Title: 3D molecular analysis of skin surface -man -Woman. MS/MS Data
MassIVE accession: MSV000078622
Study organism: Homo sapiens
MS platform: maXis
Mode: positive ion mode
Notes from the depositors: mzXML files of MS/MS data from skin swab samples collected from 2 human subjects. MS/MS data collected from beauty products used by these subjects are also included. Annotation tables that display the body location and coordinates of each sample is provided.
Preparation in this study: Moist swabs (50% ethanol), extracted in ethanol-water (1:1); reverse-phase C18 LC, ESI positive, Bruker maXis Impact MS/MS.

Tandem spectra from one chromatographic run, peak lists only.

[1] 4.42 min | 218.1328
134.999 36
176.992 100
185.020 67
207.111 92

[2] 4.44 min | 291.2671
136.080 29
141.067 36
146.119 31
147.080 19
158.115 23
160.131 100
180.076 29
193.162 24
216.136 27
247.876 29
254.718 8
273.221 70
274.220 22

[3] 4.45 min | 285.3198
97.990 71
164.978 43
174.907 76
193.993 71
195.167 67
225.218 76
227.011 31
227.047 67
236.087 33
241.215 86
246.997 84
247.233 100
247.829 63
256.263 67
265.250 41
278.006 47
283.122 67
283.229 57

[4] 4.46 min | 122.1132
102.031 81
103.950 56
106.064 100
107.073 51
111.019 87
114.974 17
120.029 51

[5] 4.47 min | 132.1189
90.898 58
91.039 50
105.056 24
109.075 34
113.958 100
115.955 14
118.050 44
130.046 44

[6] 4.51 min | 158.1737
95.021 67
113.961 87
115.981 52
116.980 100
119.940 56
125.011 96
140.958 71
141.955 92

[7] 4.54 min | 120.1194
94.061 54
101.951 100
104.001 82
106.060 67
107.073 95
113.960 75

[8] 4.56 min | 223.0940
134.013 5
142.973 6
150.137 6
151.032 7
154.966 5
162.968 6
175.988 6
176.019 6
178.967 9
178.994 5
181.974 5
189.022 7
189.965 5
190.998 36
192.006 10
192.981 6
193.001 8
193.982 5
196.983 8
205.031 5
207.031 100
208.030 24
209.012 33
209.938 5
210.010 13
211.004 10
214.979 6
221.084 7

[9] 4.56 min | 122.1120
102.011 50
106.066 100
111.037 36
120.058 34

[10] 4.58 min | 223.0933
119.000 14
133.013 13
141.957 8
150.962 11
152.018 11
163.116 13
169.018 12
177.043 8
178.973 14
180.148 19
182.964 11
183.993 9
186.034 14
190.999 53
191.997 24
196.005 13
196.980 14
198.002 9
207.031 100
207.808 11
208.027 12
209.013 50
209.038 15
210.015 12
211.012 9
212.019 12
221.028 9
221.152 13

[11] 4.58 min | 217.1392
113.021 86
160.978 86
215.090 100

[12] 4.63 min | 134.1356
98.087 45
114.088 53
118.052 66
121.087 100
123.026 35
132.068 58

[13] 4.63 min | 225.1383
107.022 28
113.961 27
124.967 22
143.996 9
148.993 33
157.983 25
158.960 22
170.909 32
191.004 45
192.994 22
195.991 28
201.139 39
207.031 16
207.986 31
208.031 11
209.009 20
209.149 5
210.005 17
223.061 100
223.145 9
223.249 7
225.138 22

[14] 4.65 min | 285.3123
117.089 100
131.003 50
133.086 93
139.103 86
184.960 54
214.938 95
229.003 93
240.248 73
245.243 73
251.202 50
252.930 77
265.250 59
278.996 70
283.115 64

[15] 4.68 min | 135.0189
95.050 13
106.066 20
107.069 14
115.966 16
116.107 16
118.051 17
121.082 6
132.988 20
133.075 100
133.139 5

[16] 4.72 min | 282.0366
111.111 18
144.001 24
148.004 18
160.988 13
164.851 16
164.919 100
165.193 7
165.929 26
220.998 16
224.115 20
226.990 15
238.018 19
247.238 7
263.232 21
266.253 21
266.967 21

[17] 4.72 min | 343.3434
137.134 30
155.087 21
164.920 18
218.782 27
240.233 45
241.235 58
251.007 23
251.954 28
293.027 37
300.886 26
301.203 12
303.978 100
341.162 20
341.261 18

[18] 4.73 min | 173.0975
104.977 43
107.046 64
130.000 55
131.013 47
131.978 70
132.001 83
148.016 79
156.038 81
156.095 83
157.001 41
158.005 100
163.050 98
171.063 75

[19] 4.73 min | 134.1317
98.093 100
106.060 41
113.965 34
115.936 43
117.935 44
118.049 33
121.089 51
131.040 54
132.080 47

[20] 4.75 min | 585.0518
134.994 9
208.977 16
272.917 18
294.934 17
303.980 100
304.017 17
304.076 18
304.253 9
304.778 11
304.977 56
305.205 16
321.990 19
385.826 9
401.223 18
401.833 12
447.145 14
448.075 14
465.991 18
483.974 13
491.854 17
492.009 15
495.081 26
500.965 15
527.260 16
532.395 12
553.433 22
554.421 14
572.453 18

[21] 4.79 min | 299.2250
111.081 75
144.001 71
164.915 88
211.834 75
219.976 70
220.969 96
238.976 62
239.229 62
239.881 100
240.147 68
240.221 57
257.134 41
257.252 57
258.242 88
261.070 59
271.073 70
274.863 80
296.730 25

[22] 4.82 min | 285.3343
131.006 96
153.121 88
185.001 67
190.033 100
198.994 87
223.091 52
253.066 96
261.144 90
265.091 65
283.145 23

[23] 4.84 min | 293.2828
142.120 62
158.962 71
160.133 50
162.138 83
189.036 79
228.172 71
236.044 77
248.005 67
258.959 100
273.213 63
273.963 27
274.217 71
275.018 79
285.739 67
291.224 69

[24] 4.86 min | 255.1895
99.990 71
112.027 82
115.033 71
125.098 100
127.006 69
154.068 60
187.175 78
190.984 64
194.004 76
194.032 58
199.142 18
207.208 60
214.947 62
223.062 93
253.050 49

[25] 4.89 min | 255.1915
123.112 28
135.121 100
141.129 59
152.944 41
165.002 61
174.986 53
178.959 34
185.042 74
191.050 36
193.998 31
194.046 31
194.864 26
195.952 49
205.205 72
213.933 76
215.055 73
231.025 55
238.138 68
253.142 62
255.190 80

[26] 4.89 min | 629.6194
129.077 28
261.994 83
273.894 30
280.953 85
289.942 72
301.929 32
311.909 96
350.010 64
376.916 32
397.957 68
419.917 96
427.062 94
446.859 98
536.037 98
541.992 68
567.963 26
573.849 100
588.908 72
593.209 68
613.516 47
614.502 68
623.383 38
627.249 79
627.333 85

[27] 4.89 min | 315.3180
179.018 29
202.929 27
208.965 48
233.031 29
242.902 33
245.062 38
255.147 50
256.168 39
258.953 38
266.727 14
269.885 24
272.191 44
274.761 39
275.124 62
275.735 60
290.275 6
290.736 23
298.245 57
306.762 100
307.263 46
313.203 30

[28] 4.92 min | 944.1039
134.994 100
298.897 77
299.169 56
331.938 56
348.983 94
430.981 52
464.944 48
542.946 50
550.016 65
558.706 69
693.154 75
698.760 65
720.924 69
736.323 85
749.082 83
756.775 50
761.451 92
762.907 52
764.930 62
848.765 63
856.999 56
864.811 60
876.883 58
881.426 56
886.751 63
894.881 42
935.924 50
944.092 52

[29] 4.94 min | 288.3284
156.944 60
198.994 70
212.019 82
213.145 65
226.900 51
231.064 51
239.121 89
286.282 100

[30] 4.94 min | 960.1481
315.016 58
385.044 46
399.192 45
507.219 85
553.030 45
587.938 66
688.468 52
698.119 46
710.342 100
741.509 63
775.361 80
821.419 45
861.064 54
862.589 66
867.903 58
872.811 86
878.835 55
882.862 43
890.541 65
897.800 71
906.310 57
911.853 65
915.745 58
917.715 65
930.963 54
937.415 83
941.306 57
951.118 55

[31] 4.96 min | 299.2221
91.048 58
106.900 58
159.090 67
163.156 63
168.948 88
170.158 63
211.061 90
217.971 93
234.921 77
235.043 23
239.232 65
257.238 77
258.249 79
260.001 81
263.241 56
265.140 77
275.266 100
277.035 53
281.243 79
283.061 86
297.176 44
297.245 51
297.674 19

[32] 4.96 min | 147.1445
98.097 45
103.960 33
107.962 47
120.105 73
121.964 69
123.962 50
130.008 62
130.051 58
130.942 53
132.065 76
133.063 45
133.965 44
138.118 70
139.126 10
144.978 100
145.120 35

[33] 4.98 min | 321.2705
115.861 2
133.082 16
171.136 100
172.144 25
188.129 18
195.117 15
220.892 18
227.179 14
235.144 19
243.995 22
247.247 14
265.140 19
280.916 12
298.942 14

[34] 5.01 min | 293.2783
101.029 16
124.038 77
124.966 61
136.999 16
141.072 44
142.132 71
158.120 40
160.128 100
161.134 63
209.080 64
233.159 75
244.912 17
250.896 57
261.060 81
270.006 59
273.213 48
274.214 17
274.952 44
275.173 56
278.979 23
291.201 63
291.241 43

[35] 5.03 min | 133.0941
113.962 57
117.042 50
118.052 100
120.092 56
131.029 52

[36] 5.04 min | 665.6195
132.981 86
226.948 92
264.965 98
269.957 69
288.051 65
298.963 78
302.929 82
302.984 63
305.125 53
308.020 75
353.016 63
380.792 71
380.905 94
405.194 86
439.182 47
439.841 51
455.315 75
499.967 69
530.876 100
574.874 82
600.339 75
602.955 67
604.926 75
618.122 63
622.002 82
628.500 78
639.980 59
660.825 49

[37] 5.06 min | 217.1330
130.006 100
134.996 56
156.986 69
177.085 14
201.986 56
215.090 61

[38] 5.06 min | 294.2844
124.103 41
142.118 44
160.129 100
229.998 32
248.193 38
250.978 39
257.961 33
275.253 33
286.228 30

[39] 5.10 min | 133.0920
98.101 53
99.029 45
103.053 44
113.964 100
114.965 41
115.989 48
129.100 63
131.051 44

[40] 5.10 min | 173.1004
132.035 57
146.062 58
150.016 61
154.966 61
156.966 100
157.069 10
171.055 60
171.097 54

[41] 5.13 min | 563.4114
93.865 4
226.954 100
280.990 30
298.038 28
326.777 28
332.935 29
351.011 33
402.882 25
415.764 22
424.893 20
457.304 45
473.958 35
519.073 22

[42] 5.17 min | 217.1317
101.947 89
115.025 90
129.990 100
132.990 77
153.165 34
156.974 23
176.955 69
194.181 16
195.798 31
215.089 95
215.110 72

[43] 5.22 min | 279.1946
130.997 89
151.116 78
167.076 69
194.027 64
196.135 22
196.202 24
220.939 56
233.076 100
237.913 80

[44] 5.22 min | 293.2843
107.966 55
145.051 42
146.114 49
160.127 100
162.133 56
217.122 12
230.012 19
230.197 10
273.221 30
274.227 28
291.194 37
291.248 55

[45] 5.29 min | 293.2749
88.983 10
140.107 100
142.113 67
160.133 82
162.063 22
229.988 71
239.121 84
239.152 22
250.106 61
265.130 65
273.220 61
275.107 98
291.139 96

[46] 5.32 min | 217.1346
104.007 100
130.999 75
175.083 92
176.957 76
184.914 80
215.090 65

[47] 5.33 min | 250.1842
157.098 69
171.099 76
196.066 88
205.145 100
223.020 68
234.997 76

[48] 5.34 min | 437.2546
214.905 56
214.961 60
217.046 79
251.066 100
267.800 85
301.016 71
306.133 62
325.875 67
334.156 62
347.990 63
349.826 67
353.947 98
382.988 65
385.289 48
392.974 87
396.243 71
399.868 21
412.920 42
417.948 58

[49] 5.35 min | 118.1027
96.806 12
116.068 100

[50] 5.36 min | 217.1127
155.112 48
174.986 100
177.000 43
187.905 17
188.020 45

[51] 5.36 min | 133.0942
97.990 97
107.069 55
112.949 47
113.962 80
115.959 73
116.043 71
118.050 76
125.938 100
131.072 55
